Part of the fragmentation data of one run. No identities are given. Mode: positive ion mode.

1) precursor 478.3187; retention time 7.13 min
strong (>30%): 478.322
medium (5-30%): 90.975 95.010 162.133 184.881 184.985 225.184 230.982 231.935 239.131 242.925 266.882 276.141 316.188 329.194 349.086 391.292 397.139 407.132 417.854 434.259 449.294

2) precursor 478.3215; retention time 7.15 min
strong (>30%): 478.321
medium (5-30%): 104.988 105.004 132.915 147.067 162.138 184.891 213.127 240.128 240.927 240.977 256.104 258.125 262.974 267.077 289.148 296.019 330.211 343.270 405.240 421.908 435.269

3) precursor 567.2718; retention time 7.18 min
strong (>30%): 295.131
medium (5-30%): 159.076 180.146 186.992 231.121 283.281 296.135 297.137 298.132 299.009 299.294 299.308 310.305 310.377 313.147 327.387 444.764 467.104 522.056 529.900 565.562 567.277

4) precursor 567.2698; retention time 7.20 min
strong (>30%): 295.135 296.136
medium (5-30%): 194.955 223.982 227.199 252.951 273.153 278.964 281.070 281.300 292.975 295.175 297.128 299.137 299.300 300.321 315.880 357.928 406.738 435.034 565.269 567.267

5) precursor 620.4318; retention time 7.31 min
strong (>30%): 393.972 477.986 540.005 558.018
medium (5-30%): 125.990 133.087 233.184 290.937 310.989 311.948 331.953 351.961 352.945 353.954 411.979 413.974 415.976 455.980 457.988 475.993 495.983 541.007

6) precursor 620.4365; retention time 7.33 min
strong (>30%): 393.972 477.989 540.005 558.019
medium (5-30%): 125.990 287.945 290.927 329.960 331.956 333.951 352.943 354.929 373.969 395.962 413.978 414.978 415.974 416.966 455.986 475.994 540.120 541.011

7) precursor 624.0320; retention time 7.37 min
strong (>30%): 622.029
medium (5-30%): 477.986 540.005
weak (<5%): 187.002 267.939 287.949 289.940 292.926 311.946 329.958 331.953 351.955 391.980 393.970 413.976 415.975 455.989 475.991 479.003 541.006 558.014 624.034

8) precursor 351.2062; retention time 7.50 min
strong (>30%): 239.083 351.209
medium (5-30%): 87.970 103.057 104.995 137.132 142.847 184.890 186.889 186.988 188.000 193.056 193.089 203.136 221.078 240.080 277.180 291.062 295.146 296.144 321.325
weak (<5%): 227.083

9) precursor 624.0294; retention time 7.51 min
strong (>30%): 622.028
medium (5-30%): 393.973 455.988 477.988 540.009 558.016
weak (<5%): 269.938 287.949 289.943 292.925 329.958 331.956 373.968 411.976 413.978 415.976 457.978 475.993 478.998 541.004 541.988 624.031

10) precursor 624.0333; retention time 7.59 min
strong (>30%): 622.028
medium (5-30%): 475.993 477.991 540.006 558.010
weak (<5%): 206.976 229.935 269.939 287.950 291.941 309.955 331.955 351.960 393.969 394.976 413.980 415.975 455.985 457.981 478.976 541.012 624.038

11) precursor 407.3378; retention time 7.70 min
strong (>30%): 149.045 207.033 223.065 225.045 227.039 299.061
medium (5-30%): 104.992 175.111 184.894 202.940 205.132 209.029 224.065 225.211 229.019 265.019 281.052 283.033 284.035 299.110 301.061 307.885

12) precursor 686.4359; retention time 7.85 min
strong (>30%): 363.184 439.225 590.073 686.436
medium (5-30%): 103.075 103.911 212.973 228.985 239.987 304.971 341.266 485.172 493.883 499.871 510.900 519.751 558.849 591.910 609.389 610.398 625.116 667.468

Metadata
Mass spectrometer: impact
Run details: extract: carbon solid-phase filter; method: injection 20 uL; material: sea surface water
Project: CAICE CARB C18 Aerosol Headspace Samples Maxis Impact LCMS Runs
